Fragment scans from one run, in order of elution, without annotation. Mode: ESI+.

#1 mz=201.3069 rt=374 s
105.073 <100.0>, 106.071 <28.8>, 119.078 <39.7>, 128.063 <74.0>, 131.078 <54.8>,
133.100 <41.1>, 135.085 <42.5>, 141.100 <30.1>, 142.068 <37.0>, 145.096 <52.1>,
147.115 <75.3>, 156.091 <58.9>, 167.077 <32.9>, 169.111 <50.7>, 170.120 <28.8>,
171.115 <31.5>

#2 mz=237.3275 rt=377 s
95.076 <54.7>, 95.082 <75.0>, 95.088 <46.9>, 102.022 <65.6>, 102.125 <68.8>,
105.073 <100.0>, 109.062 <43.8>, 109.081 <59.4>, 110.052 <54.7>, 111.121 <42.2>,
119.085 <46.9>, 121.089 <57.8>, 124.035 <50.0>, 125.048 <46.9>, 131.078 <96.9>,
133.092 <56.2>, 159.113 <89.1>, 162.091 <45.3>, 167.085 <54.7>, 199.800 <64.1>

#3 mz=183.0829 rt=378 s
95.082 <50.0>, 95.088 <46.4>, 98.967 <37.5>, 98.973 <44.7>, 102.125 <73.2>,
102.132 <100.0>, 102.138 <60.7>, 106.078 <51.8>, 106.084 <78.6>, 106.091 <51.8>,
124.077 <50.0>, 124.084 <41.1>, 133.070 <28.6>, 133.078 <57.1>, 133.085 <44.7>,
146.930 <33.9>, 146.938 <33.9>, 157.061 <39.3>, 169.086 <39.3>, 169.094 <33.9>

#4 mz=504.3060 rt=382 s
99.074 <54.2>, 99.080 <55.6>, 121.054 <34.7>, 121.061 <57.6>, 121.068 <45.8>,
123.117 <27.8>, 123.124 <32.6>, 131.078 <29.9>, 131.085 <28.5>, 157.085 <29.2>,
157.093 <50.0>, 157.101 <46.5>, 159.105 <39.6>, 159.113 <70.1>, 159.121 <53.5>,
161.090 <27.8>, 173.123 <33.3>, 175.101 <36.8>, 187.065 <28.5>, 187.073 <38.9>,
188.065 <31.9>, 188.074 <27.8>, 190.073 <40.3>, 190.082 <52.8>, 190.091 <42.4>,
197.125 <44.4>, 197.134 <45.8>, 229.098 <36.8>, 229.108 <27.8>, 239.155 <28.5>,
260.154 <26.4>, 367.044 <27.8>, 367.057 <34.7>, 411.665 <100.0>, 411.691 <77.8>,
411.768 <27.8>

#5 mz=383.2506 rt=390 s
95.082 <60.4>, 95.088 <52.9>, 105.066 <65.3>, 107.087 <56.9>, 109.062 <44.9>,
109.101 <100.0>, 119.085 <66.2>, 121.096 <49.3>, 131.085 <67.6>, 133.100 <94.2>,
157.101 <46.7>, 171.115 <76.5>, 173.090 <45.8>, 183.116 <57.3>, 185.124 <46.2>,
195.115 <58.6>, 197.125 <65.3>, 211.133 <44.0>, 213.159 <41.3>, 221.123 <46.2>,
239.126 <63.6>, 263.174 <73.8>

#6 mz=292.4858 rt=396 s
97.087 <32.9>, 97.093 <34.1>, 105.060 <35.3>, 105.066 <34.1>, 105.086 <41.2>,
107.081 <81.2>, 107.087 <100.0>, 107.094 <57.7>, 109.062 <37.6>, 109.101 <54.1>,
109.108 <41.2>, 119.085 <35.3>, 121.054 <43.5>, 121.061 <64.7>, 121.068 <47.1>,
123.117 <37.6>, 125.091 <34.1>, 125.098 <37.6>, 131.114 <34.1>, 137.049 <30.6>,
137.056 <32.9>, 144.081 <32.9>, 146.116 <35.3>, 146.123 <34.1>, 149.125 <38.8>,
149.133 <43.5>, 157.093 <41.2>, 157.101 <49.4>, 157.109 <37.6>, 167.093 <42.4>,
192.797 <37.6>, 192.806 <41.2>, 195.106 <36.5>, 211.151 <30.6>, 236.140 <31.8>,
236.228 <35.3>

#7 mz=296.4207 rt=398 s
95.076 <58.9>, 95.082 <58.9>, 98.090 <50.0>, 98.097 <58.9>, 111.040 <46.4>,
116.048 <44.7>, 119.078 <67.9>, 119.085 <100.0>, 119.091 <66.1>, 121.082 <76.8>,
121.089 <76.8>, 127.059 <53.6>, 127.066 <58.9>, 131.071 <60.7>, 131.078 <48.2>,
133.092 <44.7>, 133.100 <71.4>, 133.107 <55.4>, 135.107 <46.4>, 135.115 <44.7>,
138.039 <60.7>, 138.047 <67.9>, 169.094 <53.6>, 169.103 <71.4>, 169.111 <57.1>,
186.145 <48.2>, 207.101 <42.8>, 207.110 <60.7>, 209.052 <42.8>, 209.062 <48.2>,
211.142 <51.8>, 211.151 <60.7>, 221.094 <42.8>, 254.236 <51.8>, 260.174 <44.7>,
260.184 <51.8>

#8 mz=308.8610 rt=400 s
95.076 <36.0>, 95.082 <57.3>, 95.088 <40.5>, 105.060 <75.3>, 105.066 <100.0>,
105.073 <62.9>, 106.071 <28.1>, 107.081 <31.5>, 107.087 <30.3>, 113.964 <33.7>,
119.071 <30.3>, 119.078 <48.3>, 119.085 <39.3>, 121.096 <30.3>, 121.103 <48.3>,
121.110 <34.8>, 133.070 <31.5>, 133.114 <30.3>, 133.122 <30.3>, 140.046 <32.6>,
140.054 <39.3>, 147.115 <39.3>, 159.105 <62.9>, 159.113 <88.8>, 159.121 <56.2>,
169.094 <56.2>, 169.103 <65.2>, 169.111 <31.5>, 171.107 <49.4>, 171.115 <55.1>,
186.128 <34.8>, 197.205 <38.2>, 206.097 <30.3>, 277.151 <36.0>, 277.161 <40.5>,
291.283 <31.5>

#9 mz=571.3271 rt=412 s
411.665 <40.3>, 411.691 <28.4>, 411.768 <25.4>, 484.064 <48.1>, 485.057 <37.7>,
510.044 <22.0>, 511.049 <42.5>, 525.027 <38.8>, 528.058 <36.2>, 539.061 <39.6>,
541.023 <96.6>, 556.046 <100.0>, 557.005 <26.9>, 557.065 <25.4>

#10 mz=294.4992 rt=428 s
95.076 <85.0>, 95.082 <98.3>, 95.088 <56.7>, 102.968 <50.0>, 105.060 <71.7>,
105.066 <93.3>, 105.073 <61.7>, 109.088 <61.7>, 109.095 <78.3>, 109.101 <56.7>,
116.020 <41.7>, 119.078 <88.3>, 119.085 <98.3>, 119.091 <63.3>, 123.117 <46.7>,
129.057 <41.7>, 129.064 <86.7>, 129.071 <76.7>, 131.107 <68.3>, 131.114 <70.0>,
137.086 <61.7>, 137.093 <100.0>, 137.101 <83.3>, 145.096 <58.3>, 156.083 <43.3>,
169.094 <56.7>, 169.103 <83.3>, 169.111 <75.0>, 170.128 <53.3>, 185.089 <48.3>,
185.098 <45.0>, 194.105 <60.0>, 194.114 <43.3>, 221.123 <50.0>, 221.132 <51.7>,
231.111 <48.3>

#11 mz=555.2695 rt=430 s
95.088 <23.2>, 102.099 <30.3>, 117.083 <43.8>, 117.090 <44.7>, 123.096 <24.1>,
125.048 <26.8>, 132.098 <23.2>, 133.100 <26.8>, 138.114 <22.3>, 138.121 <24.1>,
172.122 <25.0>, 172.131 <35.7>, 172.139 <22.3>, 176.120 <24.1>, 178.971 <26.8>,
178.980 <26.8>, 185.124 <23.2>, 197.125 <23.2>, 223.120 <24.1>, 223.129 <36.6>,
223.139 <43.8>, 223.148 <32.2>, 226.166 <27.7>, 249.168 <23.2>, 253.144 <25.0>,
254.175 <26.8>, 361.312 <26.8>, 361.324 <36.6>, 411.665 <82.1>, 411.691 <100.0>,
411.768 <64.3>, 495.053 <23.2>, 495.095 <26.8>, 495.109 <22.3>, 526.090 <23.2>

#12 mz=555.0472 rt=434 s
99.074 <23.2>, 99.080 <32.2>, 101.063 <21.4>, 102.061 <21.4>, 102.067 <28.6>,
109.062 <23.2>, 117.090 <25.9>, 123.054 <27.7>, 139.108 <26.8>, 145.104 <25.9>,
153.067 <21.4>, 153.075 <22.3>, 166.085 <21.4>, 169.094 <30.3>, 169.103 <25.9>,
179.082 <24.1>, 179.090 <23.2>, 231.855 <26.8>, 231.865 <29.5>, 241.143 <33.9>,
241.153 <25.9>, 267.166 <22.3>, 297.264 <22.3>, 297.275 <27.7>, 310.258 <23.2>,
310.269 <22.3>, 311.311 <26.8>, 357.363 <29.5>, 411.665 <82.1>, 411.691 <100.0>,
411.768 <64.3>, 413.161 <26.8>, 413.174 <25.9>, 506.994 <28.6>, 507.008 <36.6>,
507.022 <23.2>

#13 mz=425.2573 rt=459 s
95.070 <36.8>, 95.076 <66.7>, 95.082 <100.0>, 95.088 <84.7>, 95.094 <60.4>,
95.101 <44.4>, 95.107 <35.4>, 99.074 <42.4>, 99.080 <38.2>, 105.060 <31.2>,
109.088 <50.7>, 109.095 <97.2>, 109.101 <91.0>, 109.108 <43.8>, 133.100 <45.8>,
133.107 <61.8>, 133.114 <34.0>, 135.107 <46.5>, 135.115 <60.4>, 135.122 <47.2>,
147.108 <36.1>, 147.115 <46.5>, 147.123 <34.7>, 159.113 <45.8>, 159.121 <34.0>,
171.107 <41.0>, 171.115 <36.1>, 183.082 <33.3>, 197.116 <45.8>, 197.125 <79.2>,
197.134 <78.5>, 197.143 <47.2>, 225.164 <31.9>, 411.665 <58.3>, 411.691 <86.1>,
411.768 <55.6>

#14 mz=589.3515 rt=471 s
109.101 <88.0>, 147.085 <37.0>, 168.088 <57.0>, 171.107 <82.0>, 227.170 <35.0>,
231.025 <34.0>, 233.173 <51.0>, 265.208 <62.0>, 285.030 <34.0>, 319.227 <47.0>,
321.238 <34.0>, 325.143 <36.0>, 339.663 <36.0>, 398.195 <36.0>, 411.665 <88.0>,
411.691 <100.0>, 411.768 <76.0>, 490.288 <33.0>, 555.044 <92.0>, 589.343 <91.0>

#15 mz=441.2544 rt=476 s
95.076 <29.3>, 95.082 <33.3>, 95.088 <34.2>, 95.094 <29.3>, 107.081 <36.9>,
109.101 <82.9>, 121.103 <31.5>, 135.115 <53.6>, 137.093 <30.2>, 157.093 <33.3>,
159.113 <39.6>, 169.094 <27.5>, 171.107 <66.2>, 195.115 <29.3>, 211.142 <24.8>,
221.123 <44.1>, 237.156 <30.6>, 253.154 <24.8>, 281.183 <45.0>, 295.198 <27.9>,
379.251 <100.0>, 411.665 <30.6>, 411.691 <41.4>, 411.768 <54.1>

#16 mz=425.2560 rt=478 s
95.076 <56.4>, 95.082 <90.4>, 95.088 <71.3>, 101.107 <54.2>, 107.081 <85.1>,
107.087 <94.7>, 109.095 <83.0>, 109.101 <81.9>, 111.080 <54.2>, 121.096 <72.4>,
121.103 <54.2>, 131.078 <60.6>, 131.085 <59.6>, 133.122 <58.5>, 134.105 <55.3>,
136.121 <70.2>, 137.123 <100.0>, 137.130 <83.0>, 147.100 <74.5>, 147.108 <71.3>,
158.097 <76.6>, 158.105 <78.7>, 173.124 <73.4>, 173.132 <64.9>, 184.114 <58.5>,
184.123 <59.6>, 187.143 <70.2>, 187.151 <55.3>, 219.144 <59.6>, 221.123 <60.6>,
221.132 <54.2>, 237.146 <60.6>, 411.665 <72.4>, 411.691 <80.9>, 411.768 <76.6>,
425.254 <55.3>

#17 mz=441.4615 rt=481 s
95.082 <53.9>, 99.074 <52.9>, 109.095 <79.8>, 109.101 <73.1>, 121.068 <51.0>,
121.103 <62.5>, 121.110 <57.7>, 137.123 <54.8>, 137.130 <77.9>, 137.138 <54.8>,
147.115 <60.6>, 159.113 <51.0>, 173.132 <47.1>, 183.099 <49.0>, 183.107 <95.2>,
183.116 <83.6>, 197.134 <50.0>, 199.136 <65.4>, 199.145 <85.6>, 199.154 <61.5>,
211.133 <66.4>, 211.142 <84.6>, 211.151 <68.3>, 215.129 <58.6>, 215.138 <61.5>,
223.139 <55.8>, 223.148 <51.0>, 225.155 <58.6>, 225.164 <48.1>, 227.151 <57.7>,
227.160 <52.9>, 275.156 <49.0>, 379.251 <48.1>, 411.665 <88.5>, 411.691 <100.0>,
411.768 <50.0>

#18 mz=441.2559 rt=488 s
95.076 <62.2>, 95.082 <76.7>, 95.088 <49.7>, 109.101 <100.0>, 119.085 <35.2>,
121.096 <48.7>, 123.110 <45.1>, 135.115 <33.2>, 143.076 <36.3>, 145.096 <67.3>,
159.113 <36.3>, 159.129 <31.1>, 161.106 <91.7>, 171.115 <44.6>, 210.137 <40.9>,
225.116 <33.2>, 241.143 <33.7>, 247.147 <36.3>, 253.154 <47.7>, 311.187 <49.2>,
379.251 <60.6>, 411.665 <47.7>, 411.691 <72.6>, 411.768 <39.4>

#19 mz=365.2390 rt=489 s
95.076 <44.9>, 95.082 <61.6>, 95.088 <41.1>, 105.066 <76.0>, 107.087 <57.0>,
119.085 <89.7>, 121.103 <48.3>, 133.100 <36.1>, 143.084 <47.9>, 157.101 <62.7>,
169.103 <38.0>, 173.132 <61.6>, 185.133 <42.2>, 193.097 <37.6>, 197.134 <71.9>,
207.101 <51.3>, 211.142 <39.6>, 221.132 <99.2>, 223.139 <100.0>, 235.145 <50.2>,
263.174 <39.2>, 291.207 <59.3>

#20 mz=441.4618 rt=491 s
95.076 <69.1>, 95.082 <100.0>, 95.088 <68.6>, 97.099 <32.6>, 105.066 <38.9>,
105.073 <40.0>, 123.075 <35.4>, 123.082 <40.0>, 123.089 <34.3>, 123.096 <35.4>,
123.103 <33.2>, 137.093 <44.6>, 137.101 <39.4>, 161.098 <40.0>, 161.106 <40.0>,
161.114 <32.6>, 195.115 <34.3>, 197.116 <63.4>, 197.125 <90.9>, 197.134 <73.7>,
223.139 <56.0>, 223.148 <72.0>, 223.158 <53.1>, 225.155 <33.2>, 237.156 <34.3>,
247.157 <32.6>, 253.154 <35.4>, 253.164 <44.0>, 365.234 <37.7>, 365.246 <34.9>,
379.226 <34.3>, 379.239 <47.4>, 379.251 <49.1>, 411.665 <41.1>, 411.691 <75.4>,
411.768 <41.1>

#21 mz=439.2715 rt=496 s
95.082 <47.1>, 95.088 <46.4>, 107.061 <26.4>, 107.068 <27.9>, 110.092 <22.1>,
110.099 <25.7>, 113.064 <22.9>, 125.091 <24.3>, 125.098 <25.0>, 161.090 <27.1>,
161.098 <27.1>, 161.122 <29.3>, 161.130 <28.6>, 163.135 <27.1>, 184.114 <23.6>,
191.090 <22.9>, 191.099 <25.7>, 193.097 <27.1>, 195.115 <22.9>, 197.116 <22.9>,
197.125 <24.3>, 198.125 <32.9>, 198.134 <29.3>, 201.131 <22.1>, 215.138 <25.0>,
229.146 <34.3>, 229.156 <31.4>, 261.210 <22.9>, 292.302 <25.0>, 320.249 <22.9>,
365.209 <34.3>, 365.222 <35.7>, 365.234 <24.3>, 411.665 <100.0>, 411.691 <48.6>,
411.768 <51.4>

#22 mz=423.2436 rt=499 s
95.082 <46.1>, 95.088 <49.4>, 105.060 <40.9>, 105.066 <68.4>, 105.073 <59.5>,
107.081 <84.6>, 107.087 <100.0>, 107.094 <65.6>, 111.034 <58.7>, 111.040 <96.3>,
111.047 <81.8>, 121.096 <37.3>, 121.103 <47.8>, 145.096 <46.6>, 157.093 <89.9>,
157.101 <98.4>, 157.109 <60.3>, 181.093 <53.9>, 181.102 <43.7>, 183.107 <51.8>,
183.116 <51.4>, 186.119 <38.1>, 186.128 <42.1>, 198.125 <39.7>, 198.134 <53.9>,
198.143 <44.5>, 199.136 <42.5>, 199.145 <41.3>, 210.137 <44.9>, 210.147 <48.2>,
224.146 <40.9>, 224.155 <50.6>, 238.154 <37.6>, 253.184 <40.5>, 253.194 <46.1>,
411.665 <40.5>

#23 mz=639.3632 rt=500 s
161.130 <39.6>, 186.128 <38.8>, 186.162 <41.8>, 196.118 <65.7>, 203.172 <67.2>,
211.142 <42.5>, 214.133 <66.4>, 216.099 <34.3>, 232.136 <68.7>, 261.210 <100.0>,
314.175 <35.1>, 360.286 <62.7>, 411.665 <65.7>, 411.691 <74.6>, 411.768 <65.7>,
429.245 <35.1>

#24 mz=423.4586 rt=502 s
95.082 <79.0>, 95.088 <78.0>, 95.094 <55.0>, 105.073 <61.0>, 111.047 <54.0>,
113.064 <54.0>, 119.085 <48.0>, 121.054 <47.0>, 129.071 <71.0>, 133.100 <72.0>,
157.101 <42.0>, 173.115 <41.0>, 174.119 <58.0>, 187.082 <37.0>, 195.106 <81.0>,
199.145 <45.0>, 209.126 <71.0>, 225.164 <58.0>, 226.166 <50.0>, 247.177 <47.0>,
251.167 <44.0>, 411.665 <85.0>, 411.691 <100.0>, 411.768 <56.0>

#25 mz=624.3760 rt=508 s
111.074 <15.0>, 130.113 <20.6>, 130.120 <18.1>, 186.128 <15.0>, 214.124 <15.6>,
221.094 <21.3>, 221.104 <18.8>, 236.208 <19.4>, 239.136 <17.5>, 241.143 <16.9>,
241.153 <23.1>, 253.164 <20.6>, 253.174 <15.6>, 255.240 <14.4>, 255.250 <20.6>,
266.129 <21.9>, 266.139 <16.9>, 266.990 <18.1>, 273.053 <16.9>, 273.063 <23.1>,
273.074 <23.1>, 273.084 <20.0>, 273.095 <15.6>, 278.230 <20.0>, 292.172 <16.9>,
292.183 <24.4>, 292.194 <17.5>, 394.869 <16.9>, 394.882 <18.1>, 409.079 <18.1>,
409.195 <18.1>, 411.665 <70.0>, 411.691 <100.0>, 411.768 <40.0>, 509.299 <15.0>,
523.994 <15.0>

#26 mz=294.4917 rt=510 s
107.055 <61.4>, 107.061 <65.9>, 107.087 <90.9>, 107.094 <100.0>, 109.062 <54.5>,
113.050 <59.1>, 113.057 <54.5>, 118.089 <59.1>, 118.096 <79.5>, 119.085 <77.3>,
119.091 <61.4>, 123.075 <72.7>, 123.082 <84.1>, 151.140 <50.0>, 156.076 <63.6>,
156.083 <52.3>, 158.097 <84.1>, 158.105 <79.5>, 172.031 <68.2>, 172.039 <81.8>,
180.086 <81.8>, 180.095 <70.5>, 183.107 <59.1>, 183.125 <50.0>, 183.133 <54.5>,
193.089 <61.4>, 193.097 <100.0>, 193.106 <84.1>, 193.141 <54.5>, 203.072 <47.7>,
203.081 <68.2>, 203.090 <47.7>, 211.142 <63.6>, 211.151 <68.2>, 224.146 <52.3>,
224.155 <54.5>

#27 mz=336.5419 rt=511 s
95.088 <49.0>, 95.094 <60.8>, 102.119 <66.7>, 102.125 <100.0>, 102.132 <70.6>,
105.073 <58.8>, 109.095 <68.6>, 109.101 <78.4>, 112.983 <68.6>, 112.989 <56.9>,
117.049 <52.9>, 118.123 <68.6>, 118.130 <58.8>, 121.061 <60.8>, 121.068 <70.6>,
125.091 <58.8>, 127.963 <49.0>, 131.078 <51.0>, 143.076 <60.8>, 143.084 <74.5>,
143.091 <72.6>, 143.099 <52.9>, 149.040 <51.0>, 149.094 <52.9>, 149.102 <49.0>,
154.122 <58.8>, 154.130 <54.9>, 160.027 <56.9>, 173.057 <49.0>, 173.065 <51.0>,
189.042 <51.0>, 189.050 <68.6>, 208.126 <60.8>, 208.135 <64.7>, 223.139 <54.9>,
223.148 <70.6>

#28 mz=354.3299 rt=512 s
95.076 <64.3>, 95.082 <100.0>, 95.088 <88.1>, 95.094 <53.8>, 105.073 <69.5>,
109.101 <33.8>, 119.085 <40.5>, 121.061 <47.1>, 121.089 <29.5>, 135.115 <42.8>,
143.084 <32.4>, 145.104 <56.7>, 151.094 <35.7>, 159.105 <35.7>, 172.114 <54.3>,
174.128 <31.0>, 183.107 <39.0>, 197.125 <45.2>, 209.126 <37.6>, 223.148 <40.5>,
225.126 <35.7>, 255.169 <34.8>, 294.315 <44.8>, 295.307 <63.3>

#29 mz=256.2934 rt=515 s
102.119 <16.7>, 108.955 <19.4>, 109.068 <16.1>, 120.078 <17.7>, 128.056 <18.8>,
131.071 <17.2>, 132.076 <19.4>, 147.069 <16.1>, 159.089 <40.3>, 161.098 <32.8>,
169.119 <18.8>, 175.118 <37.1>, 183.099 <15.6>, 189.103 <20.4>, 202.105 <100.0>,
256.296 <86.6>

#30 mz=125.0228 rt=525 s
125.112 <100.0>, 125.155 <100.0>

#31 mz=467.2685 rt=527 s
95.039 <18.2>, 102.125 <17.6>, 105.073 <18.8>, 107.081 <17.6>, 109.088 <34.1>,
109.095 <85.8>, 109.101 <100.0>, 109.108 <59.1>, 109.115 <21.0>, 110.099 <30.1>,
110.105 <30.7>, 113.091 <25.6>, 113.098 <33.5>, 113.104 <21.0>, 121.103 <30.7>,
121.110 <23.9>, 133.114 <19.9>, 171.115 <27.3>, 171.124 <25.0>, 185.124 <19.9>,
196.127 <21.0>, 201.942 <18.2>, 201.951 <18.2>, 209.108 <22.2>, 209.117 <18.2>,
213.112 <21.6>, 213.122 <22.7>, 218.158 <18.8>, 225.126 <27.8>, 225.135 <22.7>,
235.116 <26.1>, 235.126 <30.7>, 411.665 <54.5>, 411.691 <63.6>, 411.742 <18.2>,
411.768 <27.8>

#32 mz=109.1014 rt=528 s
108.836 <100.0>, 108.843 <83.3>

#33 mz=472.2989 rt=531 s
102.132 <19.5>, 109.048 <20.5>, 123.110 <51.3>, 190.073 <18.5>, 236.091 <20.5>,
248.096 <50.8>, 249.098 <31.8>, 262.104 <19.0>, 270.112 <18.5>, 274.103 <100.0>,
275.103 <42.0>, 299.117 <19.0>, 314.141 <65.6>, 315.143 <19.0>, 316.148 <41.0>,
342.160 <48.2>, 343.160 <20.0>, 411.665 <45.1>, 411.691 <57.4>, 411.768 <43.1>,
454.271 <18.5>, 455.273 <23.1>

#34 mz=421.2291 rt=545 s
95.082 <30.0>, 95.088 <28.2>, 105.066 <23.8>, 107.087 <63.9>, 109.088 <29.5>,
121.096 <100.0>, 131.085 <30.4>, 133.092 <35.7>, 145.096 <46.7>, 156.989 <67.8>,
158.985 <55.5>, 160.969 <29.5>, 163.144 <24.7>, 171.115 <25.6>, 175.143 <25.6>,
197.125 <34.8>, 208.117 <29.5>, 238.154 <25.1>, 241.035 <24.7>, 259.161 <25.1>,
411.665 <47.6>, 411.691 <42.3>, 411.768 <30.0>

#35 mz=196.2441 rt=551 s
100.063 <58.8>, 100.069 <76.5>, 100.075 <38.2>, 122.104 <100.0>, 131.078 <76.5>,
141.085 <47.1>, 141.130 <73.5>, 148.111 <55.9>, 165.064 <97.1>, 169.045 <58.8>

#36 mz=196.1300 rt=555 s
139.093 <100.0>, 155.093 <77.4>, 165.064 <70.9>

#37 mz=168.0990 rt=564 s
103.045 <100.0>, 104.060 <52.9>, 105.053 <79.4>, 125.112 <47.1>

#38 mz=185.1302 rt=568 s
102.125 <95.7>, 103.129 <18.6>, 105.066 <18.6>, 115.051 <77.0>, 118.960 <22.4>,
128.049 <23.0>, 141.070 <100.0>, 142.068 <52.2>, 155.093 <23.6>, 156.083 <44.1>,
157.093 <21.7>, 169.094 <42.2>, 183.082 <23.0>

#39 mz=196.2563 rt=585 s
108.082 <100.0>, 124.113 <37.7>, 138.084 <41.5>, 148.103 <17.0>, 179.099 <58.5>

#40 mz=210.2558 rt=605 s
97.055 <75.5>, 97.062 <100.0>, 97.068 <62.2>, 105.073 <31.1>, 109.081 <46.7>,
122.097 <51.1>, 125.070 <37.8>, 154.067 <53.3>, 156.083 <91.1>, 166.077 <51.1>

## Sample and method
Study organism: Fungi
Acquired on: micrOTOF
Preparation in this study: Crude extracts of fungal pure cultures analysed by UPLC-HR-ESI-MS/MS on a micrOTOF instrument.
Sample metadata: method: UPLC-HR-ESI-MS/MS micrOTOF; setting: root endosphere of plants, Europe; material: crude extract of pure culture
Title: Metabolomics-based chemotaxonomy of root endophytic fungi - UPLC-HR-ESI-MS/MS dataset
Accession: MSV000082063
